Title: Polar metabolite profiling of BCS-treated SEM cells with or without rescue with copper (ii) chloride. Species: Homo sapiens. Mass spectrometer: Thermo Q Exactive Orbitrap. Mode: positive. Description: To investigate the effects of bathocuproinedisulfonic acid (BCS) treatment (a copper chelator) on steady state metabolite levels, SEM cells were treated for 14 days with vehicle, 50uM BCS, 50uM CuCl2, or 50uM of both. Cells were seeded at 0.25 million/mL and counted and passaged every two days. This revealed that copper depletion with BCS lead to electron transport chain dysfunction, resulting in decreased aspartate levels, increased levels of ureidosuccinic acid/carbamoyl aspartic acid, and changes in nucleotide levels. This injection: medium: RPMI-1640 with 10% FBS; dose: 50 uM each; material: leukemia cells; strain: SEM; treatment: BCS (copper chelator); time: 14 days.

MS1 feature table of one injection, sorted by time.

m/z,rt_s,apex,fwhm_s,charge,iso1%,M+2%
199.072,397,8.7e4,24,-,-,-
370.167,397,8.5e4,49,-,-,-
186.124,397,8.3e4,63,-,-,-
462.361,397,8.1e4,7,-,-,-
396.996,397,7.9e4,52,-,-,-
204.134,399,9.1e4,13,-,-,-
286.248,399,8.8e4,62,-,-,-
261.108,399,7.4e4,19,-,-,-
146.165,400,8.5e4,25,-,-,-
391.002,402,1.3e5,44,-,-,-
118.123,402,1.2e5,18,-,-,-
221.092,402,6.6e4,13,-,-,-
178.123,403,2.4e5,18,-,-,-
540.965,403,7.4e4,25,-,-,-
228.098,403,6.7e4,15,-,-,-
199.108,403,6.1e4,13,-,-,-
111.055,405,1.9e5,31,-,-,-
441.003,405,1.0e5,49,-,-,-
462.986,405,1.0e5,28,-,-,-
330.008,405,7.8e4,47,-,-,-
90.091,406,3.8e5,13,-,-,-
134.081,406,2.9e5,22,-,-,-
804.938,406,2.3e5,28,-,-,-
305.059,406,1.1e5,41,-,-,-
107.070,406,7.4e4,33,-,-,-
286.104,406,6.1e4,10,-,-,-
415.079,408,1.5e5,21,-,-,-
481.113,408,7.6e4,10,-,-,-
345.086,409,5.2e5,13,1,25,-
173.165,409,3.4e5,12,-,-,-
372.991,409,2.7e5,28,1,21,28
173.056,409,7.2e4,9,-,-,-
359.012,411,4.5e5,25,1,18,-
304.050,411,3.5e5,46,-,-,-
408.970,411,2.5e5,18,-,-,-
375.006,411,2.5e5,31,-,-,-
420.035,411,1.9e5,15,-,-,-
805.941,411,8.7e4,24,-,-,-
196.004,411,8.7e4,16,-,-,-
782.955,412,2.5e5,22,1,31,-
148.097,412,2.3e5,27,-,-,-
402.962,412,8.7e4,13,-,-,-
116.107,412,7.5e4,16,-,-,-
113.107,414,3.6e5,19,-,-,-
386.988,414,2.2e5,12,-,-,-
772.964,414,2.1e5,12,-,-,-
750.981,414,1.4e5,9,-,-,-
820.913,414,1.1e5,28,-,-,-
183.062,414,8.3e4,18,-,-,-
154.134,414,7.9e4,24,-,-,-
167.049,414,7.7e4,19,-,-,-
161.165,415,7.9e5,19,-,-,-
165.051,415,5.7e5,27,-,-,-
181.028,415,2.8e5,27,-,-,-
140.002,415,1.6e5,30,-,-,-
264.129,415,1.1e5,9,-,-,-
142.035,415,1.0e5,28,-,-,-
241.080,417,2.8e5,10,-,-,-
413.140,417,2.4e5,9,-,-,-
244.081,418,7.3e5,10,-,-,-
784.953,418,3.5e5,9,1,36,-
153.066,418,3.0e5,12,-,-,-
198.087,418,2.5e5,9,-,-,-
227.103,418,2.1e5,9,-,-,-
161.092,418,1.7e5,24,-,-,-
406.956,418,1.5e5,6,-,-,-
244.092,418,1.4e5,7,-,-,-
337.052,418,1.3e5,10,-,-,-
149.071,418,1.1e5,6,-,-,-
458.124,418,8.9e4,10,-,-,-
187.071,420,8.0e5,25,-,-,-
653.101,420,7.3e5,7,1,32,-
348.993,420,7.2e5,12,-,-,-
217.071,420,6.6e5,9,-,-,-
184.060,420,5.9e5,12,-,-,-
252.108,420,5.7e5,7,-,-,-
204.087,420,5.1e5,10,-,-,-
190.107,420,5.1e5,10,-,-,-
230.066,420,5.1e5,7,-,-,-
255.097,420,5.0e5,7,-,-,-
143.045,420,4.9e5,7,-,-,-
754.978,420,4.7e5,7,1,43,-
226.071,420,4.6e5,10,-,-,-
394.022,420,4.5e5,7,-,-,-
131.034,420,4.4e5,7,-,-,-
205.082,420,4.3e5,7,-,-,-
227.066,420,4.2e5,9,-,-,-
258.097,420,4.0e5,9,-,-,-
273.072,420,3.8e5,9,-,-,-
259.092,420,3.7e5,9,-,-,-
200.055,420,3.7e5,9,-,-,-
140.034,420,3.5e5,7,-,-,-
732.999,420,3.4e5,6,-,-,-
215.066,420,3.2e5,10,-,-,-
208.064,420,3.1e5,6,-,-,-
186.076,420,3.1e5,10,-,-,-
162.076,420,3.0e5,10,-,-,-
144.066,420,3.0e5,9,-,-,-
263.076,420,3.0e5,10,-,-,-
216.087,420,3.0e5,15,-,-,-
168.065,420,3.0e5,10,-,-,-
315.070,420,3.0e5,9,-,-,-
391.025,420,2.9e5,7,-,-,-
125.035,420,2.9e5,7,-,-,-
285.058,420,2.8e5,12,-,-,-
213.087,420,2.7e5,10,-,-,-
256.093,420,2.7e5,7,-,-,-
413.007,420,2.6e5,6,-,-,-
229.118,420,2.6e5,10,-,-,-
319.065,420,2.5e5,9,-,-,-
225.087,420,2.5e5,9,-,-,-
243.097,420,2.5e5,9,-,-,-
248.076,420,2.4e5,9,-,-,-
242.066,420,2.3e5,13,-,-,-
198.076,420,2.1e5,9,-,-,-
306.118,420,2.0e5,7,-,-,-
160.097,420,2.0e5,21,-,-,-
188.055,420,2.0e5,9,-,-,-
271.092,420,1.9e5,10,-,-,-
167.081,420,1.9e5,10,-,-,-
258.108,420,1.9e5,7,-,-,-
156.066,420,1.9e5,16,-,-,-
278.086,420,1.8e5,9,-,-,-
292.102,420,1.8e5,10,-,-,-
160.060,420,1.7e5,10,-,-,-
275.076,420,1.7e5,6,-,-,-
456.022,420,1.7e5,7,-,-,-
289.103,420,1.6e5,7,-,-,-
119.016,420,1.6e5,7,-,-,-
293.041,420,1.6e5,77,-,-,-
220.154,420,1.6e5,6,-,-,-
317.085,420,1.6e5,10,-,-,-
411.048,420,1.6e5,6,-,-,-
230.113,420,1.5e5,13,-,-,-
357.080,420,1.5e5,10,-,-,-
228.098,420,1.5e5,7,-,-,-
197.056,420,1.4e5,9,-,-,-
353.044,420,1.4e5,6,-,-,-
256.082,420,1.4e5,7,-,-,-
153.055,420,1.4e5,6,-,-,-
224.055,420,1.3e5,7,-,-,-
246.061,420,1.3e5,7,-,-,-
195.077,420,1.3e5,10,-,-,-
287.076,420,1.3e5,7,-,-,-
246.097,420,1.3e5,12,-,-,-
329.086,420,1.1e5,6,-,-,-
301.055,420,1.0e5,6,-,-,-
114.055,420,8.8e4,28,-,-,-
251.070,420,8.4e4,9,-,-,-
806.936,420,8.4e4,22,-,-,-
283.043,420,8.3e4,6,-,-,-
231.097,421,7.0e5,12,-,-,-
220.081,421,7.0e5,9,-,-,-
275.087,421,6.2e5,10,-,-,-
127.050,421,6.2e5,12,-,-,-
158.045,421,4.7e5,10,-,-,-
260.076,421,4.6e5,15,-,-,-
261.144,421,4.6e5,9,-,-,-
113.023,421,4.2e5,10,-,-,-
331.065,421,4.2e5,9,-,-,-
172.060,421,4.2e5,18,-,-,-
183.076,421,4.0e5,10,-,-,-
122.024,421,3.9e5,7,-,-,-
172.024,421,3.8e5,9,-,-,-
228.087,421,3.7e5,9,-,-,-
245.066,421,3.6e5,9,-,-,-
185.056,421,3.4e5,9,-,-,-
187.108,421,3.3e5,10,-,-,-
217.118,421,3.0e5,12,-,-,-
290.087,421,2.9e5,9,-,-,-
240.050,421,2.9e5,7,-,-,-
231.061,421,2.6e5,7,-,-,-
84.044,421,2.6e5,15,-,-,-
192.050,421,2.6e5,7,-,-,-
121.040,421,2.4e5,7,-,-,-
181.050,421,2.4e5,9,-,-,-
371.052,421,2.3e5,7,-,-,-
174.076,421,2.3e5,15,-,-,-
250.092,421,2.2e5,13,-,-,-
126.055,421,2.2e5,9,-,-,-
245.113,421,2.2e5,7,-,-,-
196.060,421,2.0e5,15,-,-,-
169.061,421,2.0e5,9,-,-,-
486.063,421,1.9e5,7,-,-,-
303.070,421,1.9e5,7,-,-,-
272.076,421,1.9e5,10,-,-,-
373.074,421,1.8e5,10,-,-,-
197.044,421,1.8e5,9,-,-,-
164.092,421,1.8e5,12,-,-,-
227.055,421,1.8e5,10,-,-,-
308.097,421,1.8e5,9,-,-,-
262.092,421,1.8e5,13,-,-,-
138.055,421,1.7e5,12,-,-,-
170.081,421,1.6e5,12,-,-,-
187.060,421,1.6e5,15,-,-,-
327.069,421,1.4e5,7,-,-,-
513.080,421,1.4e5,7,-,-,-
600.074,421,1.4e5,7,-,-,-
273.061,421,1.4e5,6,-,-,-
703.023,421,1.4e5,6,-,-,-
